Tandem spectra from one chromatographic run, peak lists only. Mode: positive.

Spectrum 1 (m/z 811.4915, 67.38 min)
319.3820   3
340.1132   23
341.0904   8
342.1156   13
434.3278   4
436.5192   100
437.5074   75
453.5123   3
627.7184   4
628.7132   3
750.7106   3
751.6738   34
752.7151   20
767.6154   10
768.7082   3
793.0710   15
793.8661   22
794.7144   29

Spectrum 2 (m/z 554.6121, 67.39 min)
283.3194   2
296.3322   40
297.3353   52
298.3387   6
300.3267   5
301.3301   6
535.6025   26
536.6058   7
554.6154   100

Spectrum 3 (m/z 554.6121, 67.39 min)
296.2203   3
296.8687   27
297.8303   39
300.8373   2
301.8441   3
536.0557   100

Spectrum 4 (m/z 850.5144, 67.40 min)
124.9996   3
146.9819   13
184.0733   100
274.9695   4
400.9962   3
576.5071   2
645.6181   9
667.6021   5
791.5923   14

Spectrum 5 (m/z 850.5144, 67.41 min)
184.0429   10
551.5526   4
576.6339   10
577.6295   4
603.6744   2
645.7935   4
651.6592   5
667.8214   5
709.7391   7
768.7781   5
790.7394   6
791.6942   100
792.7894   3
807.6312   14
832.0380   4
832.7620   9
833.7841   3

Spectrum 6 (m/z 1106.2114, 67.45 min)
296.3318   5
297.3351   4
535.6019   2
552.6095   52
553.6122   100
554.6150   53
555.6169   6

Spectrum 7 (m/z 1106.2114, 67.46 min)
553.0353   91
553.7225   100
554.5075   34

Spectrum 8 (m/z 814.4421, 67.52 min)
95.0853   4
109.1010   3
124.9998   3
135.1164   2
184.0733   100
185.0777   4
207.9984   8
339.2895   31
367.3201   3
392.2905   3
395.3512   5
423.3835   16
451.4153   4
467.4096   4
476.3863   5
493.4279   2
814.4457   24

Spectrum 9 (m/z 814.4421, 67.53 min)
183.9819   41
313.3602   9
339.3930   21
392.3315   42
420.3833   17
423.4725   21
467.4768   24
476.4611   100
493.4810   27
541.5444   13
569.5038   10
597.5745   10
625.5768   15
629.7367   19
755.6608   9
795.8249   24
796.7981   47
797.7648   50

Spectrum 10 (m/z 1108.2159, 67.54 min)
296.3317   3
297.3348   5
298.3387   2
536.6041   2
552.6093   17
553.6123   67
554.6150   100
555.6174   70
556.6208   18

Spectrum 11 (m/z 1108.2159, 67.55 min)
552.8487   24
553.8457   82
554.7461   100
555.6738   55
556.6484   11

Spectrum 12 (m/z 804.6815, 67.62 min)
183.9978   100
184.9642   3
605.6076   39
619.6212   3
663.6899   5
744.7662   2
745.5765   4
785.8244   4
786.8085   7
787.8630   3

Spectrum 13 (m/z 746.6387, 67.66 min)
183.9877   34
552.6691   100
553.2919   3
605.6064   20
703.5114   6
727.7484   3
728.7348   6

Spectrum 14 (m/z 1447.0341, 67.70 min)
573.4804   20
575.6789   35
601.6950   37
827.6851   36
847.5720   63
848.7179   45
849.6140   42
850.5732   36
855.6140   55
873.5513   100
874.6042   68
875.6309   92
876.6368   39
881.4524   23
900.6250   28
1389.4832   21
1430.3635   43
1431.3149   52

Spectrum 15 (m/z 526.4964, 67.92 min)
507.7179   100

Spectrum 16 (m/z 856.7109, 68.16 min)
183.9597   100
554.6042   5
555.4633   5
579.5928   3
580.6120   10
581.6040   12
592.5496   3
796.7959   3
837.9913   4
838.8954   5
839.7723   4

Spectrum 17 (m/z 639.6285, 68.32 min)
157.9680   8
173.0775   26
201.0314   85
219.0843   10
311.2881   7
387.4207   7
575.7596   7
579.5267   13
581.4882   16
583.5419   13
590.7506   9
591.7569   12
603.6512   8
604.6921   9
611.6999   7
620.7865   22
621.6714   100
622.6064   30

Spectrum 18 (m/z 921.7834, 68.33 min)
95.0851   5
109.1012   5
121.1009   4
123.1171   2
125.0001   3
146.9818   19
184.0733   49
185.0780   4
283.2617   3
296.3314   20
297.2780   4
311.2946   5
336.8812   3
370.4036   8
534.5954   7
552.6077   100
639.1454   6
716.6694   2

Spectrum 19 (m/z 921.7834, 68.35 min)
552.6541   100
593.5010   16
594.6057   7
617.4665   11
619.5767   6
639.1199   12
640.1183   7
641.2899   6
648.5859   11
693.6001   11
738.7408   11
836.7194   7
861.7178   14
862.6850   52
863.6398   20
902.9956   10
903.9709   22
904.8802   10

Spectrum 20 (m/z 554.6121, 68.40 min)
296.6223   28
297.5992   34
535.9990   100

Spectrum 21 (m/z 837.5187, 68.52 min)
340.0188   16
445.5070   64
463.4928   100
777.7316   3
778.7345   13
819.9828   7
820.6393   7

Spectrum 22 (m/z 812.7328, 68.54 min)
95.0852   3
97.1011   3
109.1013   4
110.0211   3
120.9662   14
146.9820   14
162.0086   4
178.0278   3
179.0358   6
184.0735   100
185.0774   3
207.9983   78
339.2901   7
605.5513   22
607.5621   3
627.5323   9
628.5365   3
629.5316   3

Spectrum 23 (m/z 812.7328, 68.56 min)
184.0483   3
207.9026   5
474.4907   6
537.5640   100
539.4951   10
553.5605   5
605.6834   4
627.5838   16
629.7217   2
725.5536   5
752.6667   6
753.6659   10
754.7761   4
793.8270   6
794.9368   14
795.7516   18

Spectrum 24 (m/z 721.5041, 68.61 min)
184.0242   100
184.9624   10
436.7899   7
580.7453   6
595.5022   11
597.6476   8
661.6870   22
662.8702   6
663.6706   24
665.6517   6
674.8062   6
675.8663   6
677.7050   6
685.3171   9
689.9086   6
702.8943   46
703.7418   70
704.7014   29

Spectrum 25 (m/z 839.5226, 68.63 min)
340.1125   15
341.0792   12
342.0955   12
463.5040   89
464.5607   59
465.5383   100
563.7325   6
564.6888   20
565.3603   5
654.6815   10
762.7307   26
780.1586   13
780.8143   31
792.8141   23
795.7852   10
820.7948   4
822.0042   23
822.7593   23

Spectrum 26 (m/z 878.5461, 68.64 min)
95.0852   2
97.1008   5
111.1169   3
124.9998   3
146.9818   35
184.0733   100
274.9688   2
673.6489   24
695.6306   21
819.6243   56

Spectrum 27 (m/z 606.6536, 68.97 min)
266.2898   4
267.2224   5
284.2863   87
298.3456   10
300.3211   24
312.3233   8
326.3973   5
340.3795   100
352.4054   5
356.4283   37
368.4502   6
546.5464   8
548.5338   4
564.5969   4
570.7641   4
587.9210   7
588.7104   57
589.6630   25

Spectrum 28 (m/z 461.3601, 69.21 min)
85.0240   47
98.9823   43
113.0198   10
141.0199   74
148.9403   24
155.0495   52
289.0996   100
303.0689   82
307.1432   68
321.2160   34
387.2330   8
401.1329   15
403.3165   29
405.3135   6
419.2800   10
425.4099   7
443.3717   81
444.3354   19

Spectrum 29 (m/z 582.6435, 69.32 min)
268.3008   20
269.3039   19
296.3322   34
297.3353   42
298.3387   7
300.3270   4
301.3301   4
324.3634   30
325.3668   44
326.3702   9
328.3583   3
329.3613   5
352.3947   14
353.3980   25
354.4012   5
563.6337   47
564.6375   19
582.6470   100

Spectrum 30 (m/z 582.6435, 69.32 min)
268.9301   4
269.9778   4
297.0177   9
298.0372   9
324.9098   8
325.9215   15
352.9161   4
353.9253   9
563.5546   9
564.1551   100

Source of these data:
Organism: Homo sapiens
Mass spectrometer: LTQ Orbitrap Velos
Preparation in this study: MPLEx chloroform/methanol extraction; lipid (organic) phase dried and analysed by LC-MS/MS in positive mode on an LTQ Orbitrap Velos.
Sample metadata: time: 12 hours; method: lipidomics, positive mode; material: Calu-3 2B4 cells; treatment: MERS-CoV delta4b mutant infection
Dataset: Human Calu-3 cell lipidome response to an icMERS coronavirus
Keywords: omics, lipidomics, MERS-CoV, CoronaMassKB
